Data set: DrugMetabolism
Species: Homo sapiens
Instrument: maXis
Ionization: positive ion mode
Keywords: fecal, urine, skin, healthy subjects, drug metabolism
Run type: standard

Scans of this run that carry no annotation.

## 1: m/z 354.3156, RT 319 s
strong (>30%): 313.297 331.300 354.319
medium (5-30%): 75.021 76.999 93.033 121.063 131.085 132.085 147.084 149.087 159.118 296.272 301.318 311.272 314.294 332.305 349.318
weak (<5%): 76.024 79.017 127.091 225.954 251.277 285.003 324.951 330.315 332.343 333.348

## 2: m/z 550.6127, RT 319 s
strong (>30%): 223.059 337.106 355.082 371.107 526.820 532.192 547.443 547.841 548.351
medium (5-30%): 178.059 181.105 211.086 338.079 339.154 372.020 379.354 435.277 480.410 503.303 517.362 547.394 548.478

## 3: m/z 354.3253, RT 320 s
strong (>30%): 313.289 331.304 354.323
medium (5-30%): 117.069 131.083 147.082 295.278 314.295 332.303 333.303 349.312
weak (<5%): 79.015 80.016 90.061 93.035 95.014 99.058 107.048 125.134 127.090 132.087 135.079 145.102 181.197 234.168 245.232 253.280 254.287

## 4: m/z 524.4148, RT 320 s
strong (>30%): 522.599
medium (5-30%): 170.958 225.966 250.050 260.025 276.158 298.349 299.051 324.977 332.308 355.255 367.763 369.270 376.055 401.241 403.252 485.369 501.205
weak (<5%): 508.431 521.433

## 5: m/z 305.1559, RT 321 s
strong (>30%): 305.157
medium (5-30%): 303.141
weak (<5%): 121.098 229.142 259.097

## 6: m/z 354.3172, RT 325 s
strong (>30%): 313.292 331.303 332.308 354.321
medium (5-30%): 77.001 95.011 113.024 117.069 131.087 148.077 295.284 304.167 311.277 315.289 333.304 349.316
weak (<5%): 93.032 121.059 125.125 127.089 132.093 145.100 147.082 167.109 209.070 296.295 314.286 331.927

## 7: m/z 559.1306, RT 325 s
strong (>30%): 559.131
weak (<5%): 196.059 215.129 218.918 223.051 224.059 225.051 227.037 250.119 291.158 299.057 300.062 301.067 351.040 355.088 356.065 357.070 358.075 371.111 372.103 373.098 390.256 409.106 522.122 535.557 540.392 550.957 556.093

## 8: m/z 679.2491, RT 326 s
strong (>30%): 337.105 365.136
medium (5-30%): 338.108 366.140
weak (<5%): 338.016 364.179 367.142 369.167 620.061 676.486 677.425

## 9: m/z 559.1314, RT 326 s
strong (>30%): 559.132
medium (5-30%): 373.094
weak (<5%): 93.047 184.103 196.975 216.121 223.047 223.079 225.034 225.058 226.037 226.065 231.002 247.092 285.021 337.100 356.078 357.070 363.247 372.097 407.227 427.348 520.341 521.140 527.419 556.180 557.206 557.382

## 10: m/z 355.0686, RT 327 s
strong (>30%): 331.303
medium (5-30%): 75.027 77.000 95.013 97.042 99.064 111.114 117.066 131.086 145.099 147.079 149.100 153.092 163.114 257.229 313.292 332.303 333.303 349.316 353.244 353.283 355.068
weak (<5%): 135.088 161.115 203.020 221.023 228.060 350.310

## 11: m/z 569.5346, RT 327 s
strong (>30%): 569.533
medium (5-30%): 183.058 186.978 217.118 227.203 236.862 249.147 255.127 259.241 269.841 270.885 287.869 312.320 327.323 369.189 399.197 405.288 405.986 432.239 512.305 525.210 551.523 555.315 566.657 567.276 567.400 567.478
weak (<5%): 566.825

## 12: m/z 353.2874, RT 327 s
strong (>30%): 313.295 331.305
medium (5-30%): 75.017 76.999 93.028 119.068 122.069 127.089 131.088 145.103 147.085 149.098 159.119 163.127 195.134 252.133 257.234 259.241 268.253 295.290 303.284 310.099 314.297 331.658 332.300 349.312 351.120 351.310

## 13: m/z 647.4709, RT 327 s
strong (>30%): 337.104
medium (5-30%): 338.108 647.477
weak (<5%): 644.580 645.462 645.593

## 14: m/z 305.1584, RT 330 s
strong (>30%): 305.155
medium (5-30%): 147.047 148.036 167.995 208.176 247.132 260.048 303.143
weak (<5%): 243.119 247.185 253.920

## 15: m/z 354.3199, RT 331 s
strong (>30%): 313.290 331.301 332.303 354.321
medium (5-30%): 75.021 77.001 79.015 95.009 105.032 107.048 111.060 117.069 129.074 131.087 132.090 135.083 145.101 161.085 167.108 175.990 177.127 220.212 231.199 262.231 274.217 324.986 332.091 349.307

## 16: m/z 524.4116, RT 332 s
strong (>30%): 522.600
medium (5-30%): 169.098 210.989 239.111 263.164 266.998 268.125 283.155 331.306 332.297 337.129 369.272 377.281 377.779 391.325 457.762 507.424 522.254 522.909 524.415
weak (<5%): 181.986 223.101 235.028 237.114 247.127 262.017 375.118 419.980

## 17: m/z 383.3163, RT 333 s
strong (>30%): 338.341 381.327 383.316
medium (5-30%): 151.143 164.075 165.048 173.150 190.039 200.174 203.107 209.071 211.052 242.897 250.908 299.780 311.145 321.317 326.984 327.797 339.334 340.353 360.298 363.237 381.126 381.190 381.279

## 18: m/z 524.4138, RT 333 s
strong (>30%): 522.596
medium (5-30%): 159.013 207.081 209.079 215.189 255.169 256.254 256.990 269.234 294.882 335.273 345.041 353.118 383.392 387.157 395.244 400.714 403.231 436.009 451.718 481.522 486.358 502.411 520.614 521.327 521.415 522.274 522.339

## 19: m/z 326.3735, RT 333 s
strong (>30%): 326.377
medium (5-30%): 85.095 94.028 125.019 170.015 209.080 220.081 221.117 226.944 228.892 230.870 237.073 245.876 249.096 256.887 263.881 274.981 279.266 308.052 310.320 311.309

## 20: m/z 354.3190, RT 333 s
strong (>30%): 313.293 331.302 354.321
medium (5-30%): 75.022 79.014 95.009 97.016 117.068 131.086 135.081 135.124 147.081 295.276 314.293 331.266 332.305 333.292 349.318 350.323
weak (<5%): 97.095 111.066 111.117 115.075 140.096 149.097 150.030 259.208 303.287

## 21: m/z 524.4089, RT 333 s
strong (>30%): 522.595
medium (5-30%): 157.084 171.001 173.048 184.958 237.114 247.097 248.995 250.257 253.139 254.956 281.018 308.206 314.295 333.304 337.076 360.230 371.145 377.773 378.281 407.756 425.169 463.293 465.219 497.083 521.281 522.359 524.407

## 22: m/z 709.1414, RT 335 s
strong (>30%): 365.136
medium (5-30%): 192.975 213.011 235.181 262.248 265.149 267.996 332.350 366.149 367.138 373.903 377.781 378.256 381.199 406.770 456.397 523.912 524.414 524.908 525.418 525.910 526.403 546.428 648.841 706.526 707.163 707.626 709.149

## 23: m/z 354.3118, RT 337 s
strong (>30%): 313.294 331.303 354.317
medium (5-30%): 75.019 77.001 85.097 107.048 117.066 121.066 121.097 135.085 147.082 153.088 156.120 195.105 252.173 295.276 295.302 314.329 332.305 337.283 339.358 349.315 350.306 352.303
weak (<5%): 146.103 149.093 196.068

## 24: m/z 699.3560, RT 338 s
strong (>30%): 337.108
medium (5-30%): 291.109 299.061 311.070 338.104 339.104 355.291 359.012 371.080 445.121 488.039 682.611 697.406
weak (<5%): 202.076 297.210 306.173 325.164 340.190 383.239 385.229 429.092 436.247 503.060 678.060 678.618 683.547 696.477 697.324

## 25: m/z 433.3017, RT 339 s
strong (>30%): 433.296
medium (5-30%): 153.126 164.986 178.998 182.983 184.130 194.993 196.974 198.987 207.100 213.007 214.010 214.987 215.022 217.838 230.001 233.080 247.005 263.092 267.094 281.099 297.118 351.172 388.855 389.348 431.190 431.244 431.372

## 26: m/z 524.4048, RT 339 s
strong (>30%): 522.598
medium (5-30%): 169.105 191.886 223.094 246.238 249.067 259.139 313.293 331.299 332.309 334.715 366.269 371.197 379.282 403.231 480.335 524.410
weak (<5%): 135.045 248.991 266.146 267.031 308.303 309.102 313.825 409.218 419.035 421.236 522.478

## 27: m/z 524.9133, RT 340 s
strong (>30%): 522.602
medium (5-30%): 167.970 190.902 198.068 227.093 237.111 239.107 288.848 331.303 336.953 369.982 378.769 481.281 505.464 522.413 523.299
weak (<5%): 179.033 184.058 203.073 252.135 254.974 267.999 271.127 277.043 357.668 361.268 508.442 522.912

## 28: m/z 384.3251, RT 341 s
strong (>30%): 384.331
medium (5-30%): 338.336
weak (<5%): 169.048 169.087 181.055 181.088 190.982 214.167 219.210 237.111 265.140 266.147 266.992 296.000 321.136 322.317 323.143 324.340 339.123 351.025 365.200 382.117 382.312 382.406

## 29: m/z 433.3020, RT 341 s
strong (>30%): 433.301
medium (5-30%): 194.989 196.980 197.018 199.039 211.093 213.000 215.990 217.005 229.004 229.061 229.998 231.012 233.171 235.001 244.913 247.004 251.111 255.121 281.103 327.073 355.183 362.019 374.381 390.303 408.301 431.233 431.336

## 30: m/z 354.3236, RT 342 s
strong (>30%): 331.305 354.319
medium (5-30%): 117.070 147.080 149.095 209.076 298.215 313.292 314.297 332.300 333.302 349.314
weak (<5%): 77.002 89.036 95.012 96.011 97.096 111.109 131.085 146.100 243.213 280.232 295.286 296.285 308.891 311.274 350.321 352.139

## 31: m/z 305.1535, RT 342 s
strong (>30%): 305.156
weak (<5%): 128.989 135.075 208.968 211.025 248.873 262.067 262.893 303.054 303.144 303.178 303.267

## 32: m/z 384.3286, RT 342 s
strong (>30%): 384.328
medium (5-30%): 324.329 382.338
weak (<5%): 79.014 128.035 159.110 216.092 218.007 238.908 238.979 240.122 268.007 281.285 289.152 297.085 305.156 338.330 370.159 371.227 381.327 382.207 382.437

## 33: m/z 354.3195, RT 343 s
strong (>30%): 313.294 331.304 354.320
medium (5-30%): 75.021 76.998 93.032 95.011 99.059 117.069 127.091 131.085 145.101 332.310 349.316
weak (<5%): 79.016 107.052 113.067 135.077 139.126 147.082 149.102 289.849 310.306 311.277 313.255 329.285 350.314 352.212

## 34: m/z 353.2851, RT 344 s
strong (>30%): 331.302
medium (5-30%): 131.084 313.293 314.298 332.306 351.172 351.210
weak (<5%): 77.003 79.011 85.097 89.037 111.114 113.077 117.068 118.069 129.068 135.081 143.083 147.078 155.065 158.108 197.076 223.061 259.864 293.266 328.759 331.727 349.310

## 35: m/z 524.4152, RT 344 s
strong (>30%): 522.602
medium (5-30%): 89.055 123.038 133.087 139.145 190.897 195.104 197.010 225.112 237.125 239.119 253.235 260.954 267.011 271.131 290.317 298.286 299.144 306.913 314.311 331.305 357.277 365.258 377.276 443.190 451.060 477.354 522.516

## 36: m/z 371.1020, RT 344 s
strong (>30%): 285.012 355.072 356.073 371.100
medium (5-30%): 96.012 123.116 149.027 161.075 167.051 201.973 216.040 260.030 267.007 281.044 286.012 287.006 289.024 298.013 299.051 300.065 303.024 331.330 333.309 339.038 355.352 357.070 369.296 369.434

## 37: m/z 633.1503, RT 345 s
strong (>30%): 633.151
medium (5-30%): 357.068 373.099
weak (<5%): 151.040 191.110 223.064 224.064 225.064 239.950 286.012 287.008 299.058 300.060 301.054 343.014 355.069 356.068 358.074 359.065 362.027 371.104 372.102 375.073 431.095 447.122 448.123 542.725 631.319

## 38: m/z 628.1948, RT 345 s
strong (>30%): 223.061 299.064 355.070 371.101 373.100
medium (5-30%): 149.039 167.051 224.063 225.050 281.052 285.011 287.008 297.082 300.059 315.095 356.070 357.070 359.027 360.027 372.101 374.094 429.090 430.090 445.124 446.121 447.118 625.031 625.089

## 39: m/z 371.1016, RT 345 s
strong (>30%): 285.011 355.069 356.072
medium (5-30%): 91.053 111.078 149.043 149.060 167.048 168.055 202.037 251.130 268.247 268.972 269.998 286.006 287.008 299.056 302.931 330.318 331.304 339.330 369.152 369.182 369.281 369.352 369.385 369.435 371.105

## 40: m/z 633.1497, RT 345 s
strong (>30%): 633.151
weak (<5%): 97.061 101.034 223.062 225.110 226.045 254.163 283.050 285.013 286.979 297.103 298.085 299.095 305.240 319.218 325.045 353.285 355.076 356.072 357.064 358.073 372.102 373.108 374.097 426.271 445.123 447.125 631.324

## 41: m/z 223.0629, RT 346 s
strong (>30%): 141.956 175.994 200.971 223.066
medium (5-30%): 137.010 155.974 156.981 164.106 164.999 177.955 198.971 201.957 208.995

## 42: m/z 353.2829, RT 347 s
strong (>30%): 313.293 331.304
medium (5-30%): 75.018 76.999 79.016 89.037 95.013 117.070 131.082 132.090 135.081 147.081 149.096 311.279 332.309 349.309 351.211
weak (<5%): 114.071 119.052 137.103 165.096 173.141 285.267 291.107 303.269 319.225 331.230 351.086

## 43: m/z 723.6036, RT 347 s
strong (>30%): 723.601
medium (5-30%): 551.329 663.459 721.448
weak (<5%): 139.034 149.101 166.120 214.985 239.115 253.922 285.992 337.097 365.140 367.186 407.179 409.264 424.840 487.207 488.383 500.965 508.274 537.229 539.917 607.423 720.020 720.489 721.363 721.500

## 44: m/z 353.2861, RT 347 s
strong (>30%): 313.296 331.301
medium (5-30%): 85.087 97.090 99.056 103.057 105.033 111.061 113.022 117.069 135.086 161.092 165.042 181.165 206.160 251.271 258.869 295.284 332.306 333.195 333.302 336.317 351.174 351.255
weak (<5%): 131.088 267.247 324.321 339.228

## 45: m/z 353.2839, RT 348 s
strong (>30%): 313.290 331.302 332.310
medium (5-30%): 75.022 76.999 93.033 95.009 113.076 117.068 131.084 147.079 149.100 295.304 314.289 349.317 353.283
weak (<5%): 83.078 97.048 101.043 139.148 141.161 168.186 177.131 263.237 311.276 315.294 350.325 351.180

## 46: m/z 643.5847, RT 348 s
strong (>30%): 391.306 643.587
medium (5-30%): 117.085 138.002 139.001 153.000 155.012 171.008 191.110 257.152 261.053 271.215 309.157 313.269 323.213 331.119 355.152 389.282 391.366 392.308 393.294 480.057 488.424 564.053 628.561 640.171 640.451 641.587

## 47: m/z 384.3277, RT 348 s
strong (>30%): 384.331
weak (<5%): 111.056 123.115 163.008 189.010 193.081 235.095 253.061 265.099 281.131 285.117 293.145 312.070 324.232 338.340 339.337 366.297 367.256 382.198 382.238 382.284 382.322

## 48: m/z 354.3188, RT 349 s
strong (>30%): 313.293 331.302 354.317
medium (5-30%): 76.999 89.038 93.033 95.012 117.071 127.090 131.084 132.084 147.080 314.294 332.304 333.299 349.318 350.318
weak (<5%): 83.075 97.097 111.111 113.051 123.034 165.091 167.019 214.152 311.283 313.245 335.186

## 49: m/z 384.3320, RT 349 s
strong (>30%): 384.329
medium (5-30%): 338.348
weak (<5%): 123.041 130.982 142.056 159.112 176.052 177.086 213.049 215.171 290.092 311.108 312.289 323.194 325.321 340.906 350.268 354.110 369.131 382.232 382.330 382.427

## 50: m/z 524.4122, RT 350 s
strong (>30%): 522.596
medium (5-30%): 104.989 223.064 228.995 268.994 281.006 284.133 319.207 329.297 332.305 367.274 368.267 378.277 479.248 480.365 489.305 492.755 521.420 522.688
weak (<5%): 208.904 238.968 239.025 253.848 429.055 454.755 507.361 516.666 518.870

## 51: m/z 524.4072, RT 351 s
strong (>30%): 522.599
medium (5-30%): 139.027 214.062 298.342 331.307 332.302 376.276 425.215 494.830 521.390 522.160
weak (<5%): 128.090 145.107 169.054 197.075 205.147 226.949 235.188 250.258 251.131 253.982 258.981 271.327 271.861 327.344 463.096 522.385 522.423
